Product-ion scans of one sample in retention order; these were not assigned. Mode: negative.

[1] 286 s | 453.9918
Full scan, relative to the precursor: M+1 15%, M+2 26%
#Product m/z,Intensity
59.0136,14.8
128.0341,100.0
156.9910,12.0
157.9908,2.8
158.9903,3.7
160.0587,50.1
258.0343,7.0

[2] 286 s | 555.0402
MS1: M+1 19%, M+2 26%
#Product m/z,Intensity
59.0136,4.6
128.0325,100.0
129.0378,2.7
156.9875,7.0
160.0622,63.2
161.0682,3.7
258.0343,11.2
263.9636,2.7
264.9667,2.7
359.0843,13.2
359.1003,3.6

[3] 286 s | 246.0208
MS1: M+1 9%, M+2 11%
#Product m/z,Intensity
46.9964,100.0
59.0125,3.0
100.0368,2.4
148.0447,9.4

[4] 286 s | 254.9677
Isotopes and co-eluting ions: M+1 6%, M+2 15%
#Product m/z,Intensity
59.0136,100.0

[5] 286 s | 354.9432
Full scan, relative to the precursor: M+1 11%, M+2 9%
#Product m/z,Intensity
59.0136,100.0
114.9787,2.6
128.0341,2.2
156.9875,11.4
158.9885,2.8

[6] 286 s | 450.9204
#Product m/z,Intensity
59.0136,60.9
156.9892,100.0

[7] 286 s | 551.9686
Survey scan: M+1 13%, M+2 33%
#Product m/z,Intensity
59.0115,15.2
128.0325,34.5
156.9892,100.0
157.9961,5.9
158.9885,7.1
160.0604,69.7
258.0388,49.1

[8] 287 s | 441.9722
#Product m/z,Intensity
46.9974,9.6
59.0148,6.5
100.0397,2.1
141.0180,24.9
148.0431,100.0
149.0484,2.1
156.9929,5.6
246.0142,3.1
263.0241,2.1

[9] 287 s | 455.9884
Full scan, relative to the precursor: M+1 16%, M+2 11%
#Product m/z,Intensity
59.0126,32.5
60.0142,2.4
61.9907,3.6
128.0327,100.0
129.0315,3.6
129.0411,6.1
148.0465,14.4
156.9858,13.1
157.9857,2.4
158.9922,6.1
159.9877,2.4
160.0606,69.3
162.0632,3.6
165.9880,4.9
166.0007,2.4
258.0345,6.1
260.0314,3.6
263.9730,3.6

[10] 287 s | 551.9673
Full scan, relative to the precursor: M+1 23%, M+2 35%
#Product m/z,Intensity
59.0126,17.4
128.0358,27.3
156.9894,100.0
157.9927,8.5
158.9904,8.9
160.0588,56.7
254.9672,4.2
258.0391,45.5

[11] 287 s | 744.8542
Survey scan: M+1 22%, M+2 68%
#Product m/z,Intensity
59.0158,4.9
156.9894,100.0
254.9650,34.0
258.0413,8.2
352.9444,89.4
353.9456,3.2
450.9244,14.2

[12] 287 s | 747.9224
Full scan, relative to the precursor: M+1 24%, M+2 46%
#Product m/z,Intensity
59.0169,3.4
128.0374,2.7
156.9911,100.0
157.9945,4.9
158.9904,7.5
160.0606,3.4
254.9650,39.5
255.9734,2.7
256.9680,4.5
258.0368,61.1
352.9471,52.1
353.9403,10.6
354.9429,9.6
355.9470,6.8
356.0186,18.8
392.8830,8.3
393.8890,2.7
394.8824,7.7
450.9125,6.8
452.9138,3.4
453.9880,12.0
490.8406,3.4

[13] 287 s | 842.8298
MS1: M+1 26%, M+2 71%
#Product m/z,Intensity
156.9876,48.4
254.9650,33.6
258.0436,5.0
352.9391,100.0
353.9456,3.5
450.9155,57.1
548.8997,17.0

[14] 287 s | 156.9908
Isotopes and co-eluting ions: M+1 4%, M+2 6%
#Product m/z,Intensity
59.0180,100.0

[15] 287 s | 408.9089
#Product m/z,Intensity
59.0137,100.0
156.9894,3.3

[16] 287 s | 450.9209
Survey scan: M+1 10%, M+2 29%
#Product m/z,Intensity
59.0137,65.5
156.9911,100.0

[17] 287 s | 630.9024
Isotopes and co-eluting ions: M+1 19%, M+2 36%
#Product m/z,Intensity
59.0137,30.3
141.0163,40.8
156.9894,100.0
238.9948,14.4
336.9711,8.1

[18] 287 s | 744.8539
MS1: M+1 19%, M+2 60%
#Product m/z,Intensity
59.0148,6.5
156.9911,94.2
157.9927,2.9
254.9672,45.3
352.9444,100.0
353.9509,3.4
392.8746,2.7
450.9214,22.1

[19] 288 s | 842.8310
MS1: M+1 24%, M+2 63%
#Product m/z,Intensity
156.9911,55.7
254.9672,30.0
352.9444,100.0
450.9185,57.4
548.8997,10.1

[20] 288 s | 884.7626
#Product m/z,Intensity
59.0137,4.2
156.9946,4.2
294.8908,2.8
352.9365,4.2
392.8718,13.1
394.8853,10.8
450.9155,4.2
490.8655,71.9
491.8404,2.8
491.8654,5.5
492.8600,46.1
546.8210,5.5
548.9062,4.2
588.8352,57.3
589.8108,4.2
589.8415,5.5
590.8316,100.0
590.8828,4.0
591.8396,4.2
644.8002,12.0
686.7985,8.5
688.8032,27.2

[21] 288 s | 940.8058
#Product m/z,Intensity
156.9876,26.0
254.9717,11.9
352.9418,86.1
353.9483,2.3
450.9244,100.0
548.8964,58.6
549.8943,2.3
588.8284,2.3
590.8179,2.9
646.8713,25.6

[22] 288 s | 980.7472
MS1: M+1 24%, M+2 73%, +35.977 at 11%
#Product m/z,Intensity
156.9876,4.6
254.9628,2.3
352.9418,20.7
392.8690,2.3
450.9185,14.5
490.8531,9.2
548.8931,15.2
586.9954,2.3
588.8318,71.6
589.8347,2.3
590.8248,2.3
624.8264,2.3
646.8677,3.5
686.8095,100.0
687.7930,2.3
687.8188,2.3
784.7872,40.2
785.7834,3.5
882.7623,4.6

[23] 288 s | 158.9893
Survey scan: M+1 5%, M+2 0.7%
#Product m/z,Intensity
59.0158,100.0
61.0198,5.5

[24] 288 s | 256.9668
#Product m/z,Intensity
59.0136,100.0
61.0187,2.6

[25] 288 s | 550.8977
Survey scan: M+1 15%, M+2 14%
#Product m/z,Intensity
59.0126,19.8
156.9893,100.0
157.9909,2.0
158.9868,18.0
254.9649,2.3

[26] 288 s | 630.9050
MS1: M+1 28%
#Product m/z,Intensity
59.0115,3.2
141.0162,100.0
156.9928,51.9
238.9969,51.0
254.9716,4.9
294.8979,3.2
336.9710,20.3
352.9337,2.5
392.8716,3.2

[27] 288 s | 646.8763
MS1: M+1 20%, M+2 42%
#Product m/z,Intensity
59.0126,3.2
156.9893,100.0
254.9649,14.3
352.9443,10.1

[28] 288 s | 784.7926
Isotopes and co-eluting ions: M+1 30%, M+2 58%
#Product m/z,Intensity
59.0136,3.1
156.9893,73.0
157.9909,3.9
158.9886,27.6
254.9649,10.7
256.9612,4.9
294.8979,6.8
352.9363,3.1
354.9348,6.5
354.9534,3.9
392.8800,56.7
490.8497,100.0
588.8281,33.6

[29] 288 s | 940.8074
#Product m/z,Intensity
156.9911,22.2
254.9671,8.6
352.9416,63.4
450.9212,100.0
451.9243,7.9
490.8622,2.4
548.8994,44.7
588.8213,6.7
646.8638,15.0

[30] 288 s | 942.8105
#Product m/z,Intensity
59.0136,3.1
156.9911,43.4
158.9815,2.3
254.9649,16.4
256.9634,4.6
352.9416,100.0
353.9428,2.3
354.9401,30.8
450.9212,78.3
451.9214,5.4
452.9166,52.7
453.9219,3.1
453.9878,2.3
490.8622,2.3
548.8928,44.7
549.9039,2.3
550.8929,48.3
588.8179,8.3
646.8781,14.0
648.8738,13.3
686.8129,8.5
746.8613,3.1

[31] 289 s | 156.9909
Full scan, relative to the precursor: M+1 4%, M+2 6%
#Product m/z,Intensity
59.0190,100.0

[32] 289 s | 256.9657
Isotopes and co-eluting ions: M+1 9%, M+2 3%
#Product m/z,Intensity
59.0136,100.0
61.0198,2.3

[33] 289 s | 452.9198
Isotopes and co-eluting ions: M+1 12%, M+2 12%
#Product m/z,Intensity
59.0126,83.0
156.9911,100.0
158.9904,30.5

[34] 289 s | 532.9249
#Product m/z,Intensity
59.0158,19.8
141.0179,100.0
156.9875,56.3
158.9904,9.2
238.9947,8.9

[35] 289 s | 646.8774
#Product m/z,Intensity
59.0126,3.8
156.9893,100.0
254.9694,17.5
352.9443,10.8

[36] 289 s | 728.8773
#Product m/z,Intensity
59.0136,2.7
141.0162,68.6
156.9911,73.5
238.9925,64.8
239.9950,2.0
254.9671,9.8
336.9684,100.0
337.9777,2.0
352.9363,18.1
392.8772,3.3
394.8767,2.7
434.9439,20.8
450.9153,3.3

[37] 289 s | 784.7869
#Product m/z,Intensity
141.0162,14.8
156.9893,11.3
238.9990,7.5
254.9716,2.8
294.9028,6.1
336.9761,18.8
352.9416,3.7
392.8856,59.7
434.9468,4.6
490.8560,100.0
491.8527,2.8
491.8713,3.7
588.8247,30.5

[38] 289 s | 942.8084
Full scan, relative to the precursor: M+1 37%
#Product m/z,Intensity
156.9911,59.9
158.9904,4.0
254.9694,24.6
256.9656,4.8
352.9416,96.4
353.9428,13.7
354.9401,46.6
392.8744,6.7
450.9212,100.0
451.9243,9.0
452.9166,74.4
490.8560,7.4
548.8928,50.2
549.9039,3.5
550.8995,62.1
551.8761,2.5
588.8315,12.9
646.8781,19.1
646.9067,4.8
648.8774,23.2
686.8129,10.8
746.8344,3.5

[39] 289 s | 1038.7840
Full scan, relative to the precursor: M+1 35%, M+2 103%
#Product m/z,Intensity
156.9911,19.6
254.9649,11.7
352.9443,58.9
353.9507,2.5
354.9454,3.9
450.9212,100.0
451.9273,3.2
452.9196,8.9
548.8928,81.6
549.8973,3.7
550.9061,3.9
646.8781,72.4
647.8649,2.5
647.9006,3.9
648.8774,2.5
744.8543,31.2
842.8282,4.4

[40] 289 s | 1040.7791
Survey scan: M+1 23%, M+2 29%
#Product m/z,Intensity
156.9893,50.3
254.9649,7.0
352.9469,80.4
353.9587,4.2
354.9401,17.8
450.9153,96.6
451.9333,5.6
452.9136,59.8
548.8994,100.0
549.9006,7.0
550.8896,87.0
588.8315,4.2
646.8174,5.4
646.8817,62.5
648.8810,83.0
686.8165,12.8
744.8581,28.5
746.8498,30.2
784.7829,16.0
844.8038,6.9
844.8447,15.1
882.7619,5.6

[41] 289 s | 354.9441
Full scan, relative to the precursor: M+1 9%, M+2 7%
#Product m/z,Intensity
59.0157,100.0
156.9926,9.3
158.9901,3.8

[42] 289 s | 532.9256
#Product m/z,Intensity
59.0136,16.8
141.0177,100.0
156.9908,28.4
238.9922,5.8

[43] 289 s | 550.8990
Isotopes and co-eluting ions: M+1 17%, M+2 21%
#Product m/z,Intensity
59.0125,20.6
141.0194,4.2
156.9891,100.0
157.9924,2.4
158.9884,20.3
254.9668,2.8

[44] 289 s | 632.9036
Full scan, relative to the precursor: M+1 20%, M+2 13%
#Product m/z,Intensity
59.0136,12.4
141.0160,95.9
156.9891,100.0
158.9901,23.4
238.9922,24.2
240.9883,6.0
254.9645,4.6
278.9264,4.8
336.9705,9.2
338.9725,9.1
376.9026,3.9

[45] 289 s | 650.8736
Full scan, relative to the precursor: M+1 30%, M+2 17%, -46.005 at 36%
#Product m/z,Intensity
59.0146,9.6
141.0194,8.7
156.9926,100.0
157.9907,8.3
158.9884,49.7
238.9965,3.7
254.9623,11.7
256.9653,8.9
352.9412,3.5
354.9423,8.1
356.9438,4.3
394.8873,2.5

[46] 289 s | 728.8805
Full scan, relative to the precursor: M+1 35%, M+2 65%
#Product m/z,Intensity
59.0146,4.6
141.0177,72.2
156.9908,58.4
158.9919,5.4
238.9922,52.7
254.9645,12.2
336.9705,100.0
352.9464,17.1
434.9463,27.0

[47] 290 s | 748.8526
#Product m/z,Intensity
59.0168,3.0
156.9891,100.0
157.9995,2.1
158.9884,27.5
254.9690,23.0
255.9752,2.1
256.9676,15.0
258.9762,2.1
259.0440,2.1
336.9757,2.1
352.9412,41.9
353.9423,2.1
354.9370,52.1
355.9516,2.1
356.9411,10.9
392.8739,5.1
394.8734,5.9
450.9147,6.0
452.9220,14.4
454.9098,3.4
490.8553,3.1
492.8403,4.9

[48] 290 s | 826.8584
#Product m/z,Intensity
141.0177,28.4
156.9891,18.5
158.9901,4.0
238.9922,27.0
254.9690,10.0
336.9731,100.0
352.9385,29.3
354.9423,3.6
434.9463,71.7
450.9236,9.8
532.9252,14.6

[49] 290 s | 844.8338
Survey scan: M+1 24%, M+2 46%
#Product m/z,Intensity
59.0136,2.1
141.0160,5.8
156.9891,71.1
158.9884,10.1
238.9965,10.0
254.9668,29.8
256.9653,7.0
336.9680,10.3
352.9412,100.0
353.9450,5.3
354.9423,56.3
392.8739,2.6
434.9433,6.1
450.9206,54.3
451.9237,3.1
452.9220,51.9
453.9273,2.4
490.8677,8.4
548.9052,8.2
550.8987,12.9
588.8273,8.6

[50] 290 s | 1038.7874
#Product m/z,Intensity
156.9926,18.3
254.9623,5.4
352.9412,36.4
354.9423,5.9
450.9177,100.0
451.9207,2.2
452.9130,5.0
548.8954,63.2
646.8665,54.7
647.8748,2.5
744.8456,20.5
842.8231,2.5

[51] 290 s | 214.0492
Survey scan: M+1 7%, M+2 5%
#Product m/z,Intensity
59.0179,3.9
116.0736,100.0

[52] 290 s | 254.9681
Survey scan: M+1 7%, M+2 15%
#Product m/z,Intensity
59.0136,100.0

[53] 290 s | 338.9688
#Product m/z,Intensity
59.0146,100.0
141.0160,50.2

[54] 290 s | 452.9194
#Product m/z,Intensity
59.0136,92.8
141.0160,2.1
156.9891,100.0
158.9866,27.6

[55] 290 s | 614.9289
#Product m/z,Intensity
59.0136,13.6
141.0160,100.0
156.9891,57.7
158.9884,18.0
223.0157,37.2
238.9900,14.4
320.9995,16.6

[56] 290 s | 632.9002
#Product m/z,Intensity
59.0136,10.6
141.0144,100.0
142.0190,4.2
143.0221,2.5
156.9891,44.4
158.9866,14.6
223.0178,2.8
238.9922,28.9
240.9883,6.9
254.9668,2.6
336.9654,8.8
338.9699,8.5
376.9026,3.2

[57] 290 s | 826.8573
#Product m/z,Intensity
141.0177,28.1
156.9891,36.8
158.9884,2.4
238.9878,26.0
254.9668,14.2
336.9654,100.0
352.9412,40.6
354.9396,7.7
434.9463,76.4
450.9117,12.4
532.9219,14.0

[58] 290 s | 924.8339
#Product m/z,Intensity
141.0160,18.6
156.9908,16.1
238.9922,20.5
254.9690,6.6
336.9705,70.9
352.9412,40.2
434.9492,100.0
450.9147,22.1
532.9186,57.7
548.8987,8.4
630.8917,19.2

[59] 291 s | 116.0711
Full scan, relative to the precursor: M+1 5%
#Product m/z,Intensity
59.0137,100.0

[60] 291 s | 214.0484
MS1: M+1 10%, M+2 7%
#Product m/z,Intensity
59.0126,3.5
116.0707,100.0

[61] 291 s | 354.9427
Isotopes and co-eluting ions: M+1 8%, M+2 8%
#Product m/z,Intensity
59.0126,100.0
156.9893,9.7
158.9868,3.8

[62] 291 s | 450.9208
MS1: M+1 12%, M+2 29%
#Product m/z,Intensity
59.0137,75.0
156.9893,100.0

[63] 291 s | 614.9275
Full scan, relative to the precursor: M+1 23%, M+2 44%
#Product m/z,Intensity
59.0137,6.1
141.0179,100.0
156.9893,42.6
223.0182,27.7
238.9926,15.6
320.9949,16.3
336.9736,2.2

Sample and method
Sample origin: Homo sapiens
Mass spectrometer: ABI Sciex 6600 TripleTOF
Strain: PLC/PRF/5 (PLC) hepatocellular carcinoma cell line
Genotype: circLARP2 knockout
Material: Cultured cells
This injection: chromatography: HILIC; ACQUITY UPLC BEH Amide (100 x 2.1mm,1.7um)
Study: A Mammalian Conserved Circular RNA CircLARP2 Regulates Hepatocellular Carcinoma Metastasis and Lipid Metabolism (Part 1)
